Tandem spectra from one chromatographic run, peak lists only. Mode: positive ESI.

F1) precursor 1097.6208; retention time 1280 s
strong (>30%): 1097.619
medium (5-30%): 819.394
weak (<5%): 773.515 820.398 843.395 844.398 935.557 936.574

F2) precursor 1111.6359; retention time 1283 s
strong (>30%): 1111.634
medium (5-30%): 833.411 834.412
weak (<5%): 92.039 523.164 773.513 831.396 857.408 858.414 1109.607

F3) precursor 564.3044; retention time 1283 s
strong (>30%): 425.191 425.693 437.191 437.693
medium (5-30%): 270.066 307.085 365.170 426.194 438.195
weak (<5%): 344.165 365.672 395.180 424.184 438.697

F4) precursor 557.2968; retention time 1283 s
strong (>30%): 418.184 418.685 430.183 430.685
medium (5-30%): 263.059 300.077 317.178 337.157 337.659 349.157 349.658 358.163 362.884 380.895 419.186 431.188 476.269 476.771
weak (<5%): 232.927 358.664 417.171 474.832

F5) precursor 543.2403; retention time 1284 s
strong (>30%): 232.927 250.938 272.958 275.115 305.071 323.082 367.072 385.082 388.842 416.838 479.197 497.208 500.368 501.368 541.443
medium (5-30%): 90.977 293.126 380.894 408.097 418.185 434.850 502.211

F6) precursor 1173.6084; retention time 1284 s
strong (>30%): 335.064 437.095 511.255 613.163 631.173 673.307 867.386 891.382
medium (5-30%): 293.053 467.104 535.256 539.126 541.262 614.167 632.176 674.309 697.307 849.374 868.390 892.390 1127.609 1128.585

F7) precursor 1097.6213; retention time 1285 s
strong (>30%): 1097.619
medium (5-30%): 819.395 820.403 843.398
weak (<5%): 114.984 200.862 207.168 232.158 237.017 484.423 620.855 791.525 844.401 903.826

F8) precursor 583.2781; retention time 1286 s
strong (>30%): 232.927 479.197 497.207 581.277
medium (5-30%): 250.938 255.943 282.904 300.914 362.885 367.072 380.895 385.082 385.900 461.184 474.833 492.843 498.211 502.212 514.789 520.224 581.366 583.280

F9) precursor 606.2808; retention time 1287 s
strong (>30%): 453.171 465.171 583.277 583.778
medium (5-30%): 232.927 250.938 326.058 335.063 386.142 444.166 444.227 444.667 453.672 454.172 456.165 456.667 457.168 465.673 466.175 496.819 584.280 584.780

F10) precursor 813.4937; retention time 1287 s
strong (>30%): 339.222 339.287 475.211 773.461 813.492
medium (5-30%): 92.046 195.003 313.272 321.208 325.271 340.223 340.293 362.234 401.172 449.195 461.196 476.215 498.228 531.238 549.245 717.433 757.465

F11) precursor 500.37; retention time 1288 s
strong (>30%): 232.927 250.937
medium (5-30%): 84.960 85.076 214.916 255.943 273.953 362.884 380.896 400.849 407.317 409.852 410.351 410.846 411.840 418.863 419.846 425.325 451.344 453.359 461.195 500.367

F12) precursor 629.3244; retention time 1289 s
strong (>30%): 232.927 555.322 583.318
medium (5-30%): 84.960 115.086 250.937 255.943 273.954 351.300 362.885 537.311 538.316 551.291 556.325 584.324
weak (<5%): 204.933 474.831

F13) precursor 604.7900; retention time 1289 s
strong (>30%): 232.927 326.058 335.064 444.166 453.170 456.165 465.170 583.276
medium (5-30%): 250.938 275.042 298.045 305.116 356.131 368.130 398.141 405.150 414.154 444.227 444.669 453.674 465.672 583.779

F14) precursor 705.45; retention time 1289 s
strong (>30%): 497.386 498.388 659.437 660.442
medium (5-30%): 75.045 232.927 250.937 362.885 365.066 380.893 437.328 451.345 474.830 492.841 515.398
weak (<5%): 95.086 184.073 469.356 515.859 538.410 550.776 615.294

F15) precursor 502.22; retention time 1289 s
strong (>30%): 232.927 250.938 255.943 388.843
medium (5-30%): 84.960 204.932 214.916 273.953 362.886 395.857 400.846 406.854 409.855 410.854 415.183 416.837 419.217 421.361 423.852 434.848 461.197 500.370

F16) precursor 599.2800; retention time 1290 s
strong (>30%): 232.927 250.938 274.035 362.884 380.895 392.141 437.157 446.161 449.156 576.269 576.770
medium (5-30%): 255.943 319.051 376.127 377.136 385.901 404.141 437.658 449.659 458.162 474.833 577.272

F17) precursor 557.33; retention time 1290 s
strong (>30%): 232.927 250.938 337.158 362.884 380.895 418.183 418.685 430.183 430.685
medium (5-30%): 255.943 263.059 300.077 317.178 337.659 344.874 349.158 358.163 358.664 385.900 419.186 431.189 474.832

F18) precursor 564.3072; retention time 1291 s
strong (>30%): 425.191 425.693 437.191 437.693
medium (5-30%): 270.066 307.085 365.170 426.194 438.194
weak (<5%): 232.927 344.165 365.672 395.180 424.184 438.697

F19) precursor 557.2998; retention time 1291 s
strong (>30%): 232.927 362.884 380.895 418.184 418.685 430.183 430.685
medium (5-30%): 250.938 263.059 300.077 317.178 337.157 344.873 349.157 358.163 385.901 419.186 431.188 474.832 476.269 476.771 492.842

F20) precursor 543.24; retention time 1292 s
strong (>30%): 232.927 250.938 275.115 385.082 497.206 500.368
medium (5-30%): 214.916 255.943 272.958 273.953 305.071 323.081 367.072 380.893 388.842 416.839 451.830 460.835 478.192 479.196 501.369 503.360

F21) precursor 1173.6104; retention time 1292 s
strong (>30%): 335.063 437.095 613.164 631.172 673.309 867.386 891.388
medium (5-30%): 293.053 455.103 511.257 539.126 541.267 632.176 674.310 697.311 698.311 849.378 868.393 873.374 892.389 906.630 1127.589

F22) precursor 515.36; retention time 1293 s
strong (>30%): 232.927 250.938 362.885
medium (5-30%): 84.960 204.933 214.916 255.943 273.953 282.903 335.116 344.874 353.125 380.894 385.902 387.148 398.832 405.160 416.843 428.175 444.837 475.212 513.411

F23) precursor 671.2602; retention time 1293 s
strong (>30%): 232.927 463.200 472.144 474.833 484.144 602.251 602.751 669.327
medium (5-30%): 250.938 255.943 442.135 454.132 463.702 472.207 475.138 481.149 492.842 572.240 572.741 583.325 603.256 625.255

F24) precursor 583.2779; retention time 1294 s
strong (>30%): 232.927 250.938 362.884 474.832 479.197 497.207 581.276
medium (5-30%): 255.943 282.903 300.914 367.071 380.895 385.082 385.900 412.861 461.184 492.845 498.208 502.211 515.856 520.226 583.277

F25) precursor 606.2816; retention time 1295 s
strong (>30%): 453.170 583.277 583.778
medium (5-30%): 232.927 250.938 326.058 335.064 386.141 444.166 444.666 453.672 456.165 456.667 457.169 465.171 465.672 466.174 478.808 496.819 584.279 584.781
weak (<5%): 454.173

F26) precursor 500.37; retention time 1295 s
strong (>30%): 232.927 250.938
medium (5-30%): 84.960 204.932 214.916 255.943 273.954 362.884 380.896 386.851 400.847 407.318 409.854 410.352 410.847 423.309 425.328 451.344 453.358 461.198 471.369 500.368

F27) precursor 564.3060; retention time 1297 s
strong (>30%): 425.191 425.693 437.191 437.693
medium (5-30%): 270.066 307.085 365.170 426.194 438.195
weak (<5%): 232.927 344.165 395.181 424.184 426.694 438.698 496.820

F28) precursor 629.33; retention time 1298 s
strong (>30%): 232.928 555.322 556.329 583.318
medium (5-30%): 92.046 115.086 250.936 537.311 538.319 584.323
weak (<5%): 70.066 214.917 255.942 290.933 351.301 362.883 369.309 380.897 551.293 578.339 601.327

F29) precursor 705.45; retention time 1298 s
strong (>30%): 497.384 659.439 660.441
medium (5-30%): 75.045 92.040 184.073 232.927 362.883 365.066 380.893 437.328 474.833 492.841 498.391 515.395 550.773 564.507 615.292
weak (<5%): 250.938 411.311 469.360 538.405

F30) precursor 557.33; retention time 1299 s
strong (>30%): 232.927 250.938 337.157 362.884 380.895 418.184 418.685 430.183 430.685
medium (5-30%): 214.916 255.943 263.059 300.077 317.177 337.659 344.873 349.157 358.163 385.900 419.186 431.187 474.831

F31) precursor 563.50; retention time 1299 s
strong (>30%): 425.191 425.693 437.191 437.693
medium (5-30%): 270.066 307.085 344.165 356.165 365.170 365.672 395.180 426.193 438.195
weak (<5%): 226.059 232.927 316.153 344.667 416.185 424.184

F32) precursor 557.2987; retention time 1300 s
strong (>30%): 362.884 380.895 418.183 418.685 430.183 430.685 474.831
medium (5-30%): 232.927 250.938 263.058 317.177 337.157 344.873 349.157 358.163 385.900 403.911 419.186 431.187 476.269 476.771 492.841

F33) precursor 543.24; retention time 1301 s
strong (>30%): 232.927 250.937 255.944 275.114 385.082 388.843 416.838 434.849 479.196 497.206 500.368 501.372
medium (5-30%): 272.958 273.954 323.084 362.884 367.072 406.853 451.823 454.361 460.833 503.358

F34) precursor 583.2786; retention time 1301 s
strong (>30%): 232.927 250.938 282.904 362.884 380.896 474.832 479.197 492.844 497.207 581.276
medium (5-30%): 255.943 300.914 344.873 385.081 412.861 430.876 466.822 468.818 502.210 513.803 520.225 583.276

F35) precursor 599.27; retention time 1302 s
strong (>30%): 232.927 250.938 255.942 274.034 362.884 380.895 392.139 437.154 446.161 449.155 576.267 576.770
medium (5-30%): 214.917 319.051 344.873 376.129 377.135 385.899 404.142 437.657 458.161 474.831

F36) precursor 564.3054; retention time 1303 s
strong (>30%): 425.191 425.693 437.191 437.693
medium (5-30%): 270.067 307.085 365.171 426.194 438.195 496.819
weak (<5%): 344.166 395.181 424.184 438.698

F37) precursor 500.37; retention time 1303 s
strong (>30%): 232.927 250.938
medium (5-30%): 84.960 214.915 255.944 273.953 362.886 386.853 391.143 395.856 400.848 404.856 407.322 409.856 418.861 419.358 423.308 425.330 451.342 453.361 461.197 500.371

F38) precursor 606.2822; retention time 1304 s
strong (>30%): 453.170 496.820 583.277 583.778
medium (5-30%): 104.107 232.927 250.938 326.058 335.065 444.166 444.668 453.671 456.164 456.668 465.170 465.670 466.173 468.822 478.807 519.843 584.280 584.776

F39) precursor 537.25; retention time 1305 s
strong (>30%): 232.927 250.937 537.250
medium (5-30%): 167.055 184.072 214.917 255.944 273.952 282.903 299.060 300.061 300.914 421.334 439.346 449.195 466.827 479.339 492.237 497.345
weak (<5%): 84.960 104.107 457.829

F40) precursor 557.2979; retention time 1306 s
strong (>30%): 232.927 362.884 380.895 418.184 418.685 430.183 430.685 474.832
medium (5-30%): 250.938 263.059 337.158 344.873 349.157 358.163 385.900 403.911 419.186 431.188 476.269 476.771 492.842 515.859

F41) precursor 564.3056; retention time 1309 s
strong (>30%): 425.191 425.693 437.191 437.693
medium (5-30%): 270.066 307.085 365.171 424.184 426.194 438.195 496.818
weak (<5%): 344.166 395.180 426.695 438.697 468.825 478.808

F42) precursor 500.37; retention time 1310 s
strong (>30%): 232.927 250.938
medium (5-30%): 92.039 214.917 255.943 273.953 362.885 380.895 386.850 400.847 407.319 409.857 410.353 415.176 421.355 421.826 425.328 430.845 451.344 453.359 461.194 500.367

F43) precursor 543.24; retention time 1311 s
strong (>30%): 232.927 250.938 385.082 388.842 416.838 434.850 500.367
medium (5-30%): 255.943 272.956 273.954 275.114 362.885 406.853 429.869 451.824 452.820 457.862 460.835 479.196 497.206 501.369 503.352

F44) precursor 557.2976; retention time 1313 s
strong (>30%): 232.927 250.938 362.884 380.895 418.184 418.685 430.184 474.832 492.842
medium (5-30%): 214.916 255.943 337.157 344.873 349.158 358.163 385.900 403.911 419.186 430.685 431.188 476.270 515.857

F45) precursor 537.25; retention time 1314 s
strong (>30%): 232.927 250.938 537.250
medium (5-30%): 167.055 184.073 255.943 282.904 299.060 300.061 300.914 439.343 449.194 457.833 466.827 479.340 492.237 497.349
weak (<5%): 92.039 214.917 301.059 435.342 443.791

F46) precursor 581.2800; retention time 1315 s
strong (>30%): 466.820 581.276
medium (5-30%): 232.927 250.937
weak (<5%): 60.982 283.017 362.887 449.194 464.419 467.818 470.793 484.830

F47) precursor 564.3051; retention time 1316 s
strong (>30%): 425.191 425.693 437.191 437.693
medium (5-30%): 270.067 307.085 365.170 426.194 438.195 468.826 478.808 496.819
weak (<5%): 344.165 395.182 424.184 438.698 519.834

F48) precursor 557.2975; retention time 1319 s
strong (>30%): 232.927 362.884 380.895 418.183 430.184 474.831 492.842
medium (5-30%): 214.915 250.938 255.943 337.157 344.873 349.157 385.900 403.911 418.686 419.187 430.685 431.188 476.269 515.857 516.355

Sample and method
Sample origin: Nostoc punctiforme
MS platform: Q Exactive
Preparation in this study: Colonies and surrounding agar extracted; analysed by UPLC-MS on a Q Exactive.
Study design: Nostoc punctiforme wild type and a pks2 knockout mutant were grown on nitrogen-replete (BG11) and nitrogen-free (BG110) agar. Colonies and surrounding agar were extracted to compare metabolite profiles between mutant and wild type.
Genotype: wild type
Strain: ATCC 29133 (PCC 73102)
Extract: colony and surrounding agar
Study: Nostoc punctiforme ATCC 29133
Accession: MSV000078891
